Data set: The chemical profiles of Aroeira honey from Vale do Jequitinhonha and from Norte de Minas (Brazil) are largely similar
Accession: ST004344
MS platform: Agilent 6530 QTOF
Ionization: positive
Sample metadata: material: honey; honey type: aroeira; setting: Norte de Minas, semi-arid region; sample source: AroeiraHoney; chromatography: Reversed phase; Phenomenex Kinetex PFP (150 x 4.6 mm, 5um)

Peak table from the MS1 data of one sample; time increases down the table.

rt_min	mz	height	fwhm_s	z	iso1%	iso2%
3.21	348.163	1.2e3	7	-	-	-
3.21	325.041	1.1e3	5	-	-	-
3.21	102.128	1.1e3	9	-	-	-
3.21	286.091	2.0e3	5	-	-	-
3.21	272.113	1.2e3	7	-	-	-
3.21	348.963	1.1e3	13	-	-	-
3.21	249.040	1.1e3	8	-	-	-
3.22	292.147	2.0e3	6	-	-	-
3.23	112.049	1.9e3	7	-	-	-
3.23	175.020	1.9e3	7	-	-	-
3.23	452.149	1.2e3	4	-	-	-
3.24	316.997	4.0e3	47	-	-	-
3.24	303.154	1.4e3	6	-	-	-
3.24	414.270	1.4e3	11	-	-	-
3.24	112.955	1.2e3	23	-	-	-
3.24	231.088	1.2e3	7	-	-	-
3.24	445.799	1.1e3	13	-	-	-
3.25	393.297	1.4e3	16	-	-	-
3.25	377.070	1.3e3	4	-	-	-
3.25	129.013	1.2e3	5	-	-	-
3.25	104.009	1.2e3	10	-	-	-
3.26	359.097	2.5e3	5	-	-	-
3.26	246.133	2.4e3	11	-	-	-
3.26	138.092	2.2e3	4	-	-	-
3.26	128.986	1.5e3	10	-	-	-
3.26	333.081	4.4e3	3	-	-	-
3.26	156.102	4.1e3	6	-	-	-
3.26	382.086	2.4e3	7	-	-	-
3.26	219.134	2.3e3	4	-	-	-
3.26	142.994	1.7e3	5	-	-	-
3.26	333.116	1.5e3	5	-	-	-
3.26	312.232	1.3e3	11	-	-	-
3.26	287.073	1.3e3	5	-	-	-
3.26	298.107	1.2e3	3	-	-	-
3.27	113.964	2.5e3	9	-	-	-
3.27	354.141	2.1e3	6	-	-	-
3.27	126.986	1.2e3	5	-	-	-
3.27	397.066	1.2e3	3	-	-	-
3.27	116.994	1.2e3	7	-	-	-
3.27	286.962	1.1e3	10	-	-	-
3.27	122.966	1.1e3	13	-	-	-
3.28	300.117	1.1e3	5	-	-	-
3.28	309.051	1.1e3	9	-	-	-
3.28	290.120	1.1e3	4	-	-	-
3.29	345.069	1.6e3	5	-	-	-
3.29	128.955	1.6e3	8	-	-	-
3.29	382.149	1.5e3	5	-	-	-
3.29	202.108	1.5e3	3	-	-	-
3.29	233.133	1.4e3	4	-	-	-
3.30	362.109	1.9e3	5	-	-	-
3.30	126.066	1.6e3	2	-	-	-
3.30	325.045	1.3e3	8	-	-	-
3.30	441.801	1.2e3	15	-	-	-
3.31	212.926	1.9e3	26	-	-	-
3.31	234.990	1.3e3	6	-	-	-
3.31	138.966	1.3e3	19	-	-	-
3.31	563.137	1.2e3	6	-	-	-
3.31	249.046	1.1e3	4	-	-	-
3.32	259.079	3.6e3	5	-	-	-
3.32	155.019	2.1e3	7	-	-	-
3.32	159.022	1.6e3	11	-	-	-
3.32	190.031	1.2e3	6	-	-	-
3.32	184.095	3.0e3	4	-	-	-
3.32	199.056	1.9e3	3	-	-	-
3.32	217.123	1.7e3	4	-	-	-
3.32	351.074	1.4e3	5	-	-	-
3.32	182.965	1.1e3	6	-	-	-
3.33	184.097	3.5e3	4	-	-	-
3.33	230.103	3.1e3	3	-	-	-
3.33	142.087	2.4e3	6	-	-	-
3.33	201.035	1.4e3	4	-	-	-
3.34	305.121	2.8e3	5	-	-	-
3.34	169.009	2.2e3	16	-	-	-
3.34	523.163	1.7e3	3	-	-	-
3.34	167.031	1.4e3	19	-	-	-
3.34	141.005	1.4e3	9	-	-	-
3.34	277.000	1.2e3	7	-	-	-
3.34	363.127	1.1e3	4	-	-	-
3.34	305.157	1.1e3	12	-	-	-
3.34	217.106	1.1e3	7	-	-	-
3.35	273.097	1.5e3	12	-	-	-
3.35	229.029	1.2e3	11	-	-	-
3.36	302.149	2.7e3	2	-	-	-
3.36	464.176	1.7e3	5	-	-	-
3.36	187.061	1.6e3	3	-	-	-
3.36	293.053	1.5e3	4	-	-	-
3.36	138.964	1.3e3	3	-	-	-
3.36	288.105	1.3e3	4	-	-	-
3.36	336.168	1.2e3	5	-	-	-
3.37	424.182	4.7e3	4	-	-	-
3.37	307.083	4.3e3	4	1	24	-
3.37	465.122	3.2e3	8	-	-	-
3.37	398.201	2.7e3	3	-	-	-
3.37	236.115	2.5e3	3	-	-	-
3.37	453.156	2.4e3	4	-	-	-
3.37	495.131	2.1e3	7	-	-	-
3.37	160.134	2.1e3	3	-	-	-
3.37	423.093	2.0e3	7	-	-	-
3.37	252.108	1.9e3	3	-	-	-
3.37	146.082	1.7e3	6	-	-	-
3.37	150.057	1.5e3	6	-	-	-
3.37	452.144	1.4e3	5	-	-	-
3.37	306.155	1.4e3	4	-	-	-
3.37	170.117	1.3e3	7	-	-	-
3.37	304.140	1.3e3	6	-	-	-
3.37	126.061	1.1e3	4	-	-	-
3.37	377.103	4.7e3	8	1	17	-
3.37	320.171	4.4e3	5	-	-	-
3.37	150.077	4.3e3	3	-	-	-
3.37	292.147	4.2e3	4	-	-	-
3.37	491.138	3.8e3	4	-	-	-
3.37	361.075	3.3e3	3	-	-	-
3.37	344.136	3.2e3	3	-	-	-
3.37	360.164	3.1e3	5	-	-	-
3.37	342.154	3.0e3	4	-	-	-
3.37	180.067	2.8e3	3	-	-	-
3.37	256.155	2.8e3	5	-	-	-
3.37	318.153	2.7e3	3	-	-	-
3.37	188.129	2.6e3	3	-	-	-
3.37	382.148	2.6e3	25	-	-	-
3.37	214.109	2.5e3	3	-	-	-
3.37	258.135	2.4e3	3	-	-	-
3.37	205.055	2.4e3	2	-	-	-
3.37	555.186	2.4e3	3	-	-	-
3.37	196.096	2.3e3	5	-	-	-
3.37	525.139	2.2e3	4	-	-	-
3.37	182.082	2.2e3	3	-	-	-
3.37	599.179	2.1e3	3	-	-	-
3.37	348.169	2.1e3	5	-	-	-
3.37	123.046	2.1e3	4	-	-	-
3.37	105.037	2.0e3	3	-	-	-
3.37	421.129	2.0e3	4	-	-	-
3.37	287.076	1.9e3	17	-	-	-
3.37	272.149	1.9e3	2	-	-	-
3.37	154.053	1.8e3	3	-	-	-
3.37	290.158	1.8e3	4	-	-	-
3.37	108.045	1.7e3	4	-	-	-
3.37	540.230	1.6e3	3	-	-	-
3.37	331.062	1.6e3	3	-	-	-
3.37	361.169	1.6e3	4	-	-	-
3.37	423.147	1.6e3	4	-	-	-
3.37	332.137	1.5e3	4	-	-	-
3.37	164.071	1.5e3	3	-	-	-
3.37	316.139	1.4e3	6	-	-	-
3.37	298.122	1.4e3	4	-	-	-
3.37	199.108	1.4e3	3	-	-	-
3.37	374.147	1.3e3	2	-	-	-
3.37	449.127	1.2e3	2	-	-	-
3.37	288.144	1.2e3	5	-	-	-
3.37	379.177	1.2e3	12	-	-	-
3.37	153.056	1.1e3	4	-	-	-
3.37	529.167	1.1e3	10	-	-	-
3.37	467.130	1.1e3	4	-	-	-
3.38	192.066	4.6e3	2	-	-	-
3.38	405.131	3.8e3	3	-	-	-
3.38	331.100	3.4e3	7	-	-	-
3.38	142.051	2.9e3	3	-	-	-
3.38	333.116	2.4e3	5	-	-	-
3.38	322.142	2.3e3	2	-	-	-
3.38	348.165	2.2e3	4	-	-	-
3.38	358.149	2.1e3	4	-	-	-
3.38	202.108	2.0e3	3	-	-	-
3.38	435.148	1.8e3	10	-	-	-
3.38	315.155	1.7e3	10	-	-	-
3.38	228.086	1.6e3	4	-	-	-
3.38	299.160	1.5e3	3	-	-	-
3.38	481.151	1.5e3	4	-	-	-
3.38	479.135	1.5e3	7	-	-	-
3.38	113.023	1.4e3	27	-	-	-
3.38	391.133	1.4e3	4	-	-	-
3.38	126.056	1.4e3	5	-	-	-
3.38	298.998	1.3e3	3	-	-	-
3.38	212.090	1.2e3	4	-	-	-
3.38	200.127	1.2e3	4	-	-	-
3.38	419.202	1.1e3	3	-	-	-
3.38	336.164	1.1e3	7	-	-	-
3.38	352.152	1.1e3	2	-	-	-
3.39	303.104	4.4e3	5	-	-	-
3.39	216.979	1.7e3	22	-	-	-
3.39	330.157	1.6e3	4	-	-	-
3.39	456.150	1.5e3	3	-	-	-
3.39	629.189	1.5e3	4	-	-	-
3.40	247.079	4.7e3	4	-	-	-
3.40	364.092	1.6e3	11	-	-	-
3.40	231.138	1.3e3	5	-	-	-
3.41	345.061	4.2e3	4	-	-	-
3.41	240.124	3.8e3	5	-	-	-
3.41	152.071	2.6e3	4	-	-	-
3.42	132.103	1.3e3	12	-	-	-
3.42	311.138	1.2e3	9	-	-	-
3.42	293.043	1.2e3	7	-	-	-
3.43	301.017	1.5e3	5	-	-	-
3.43	142.994	1.2e3	10	-	-	-
3.43	122.097	2.3e3	4	-	-	-
3.43	141.110	1.5e3	11	-	-	-
3.43	109.945	1.4e3	7	-	-	-
3.43	102.998	1.4e3	22	-	-	-
3.43	259.116	1.3e3	3	-	-	-
3.43	348.096	1.1e3	4	-	-	-
3.43	233.136	1.1e3	21	-	-	-
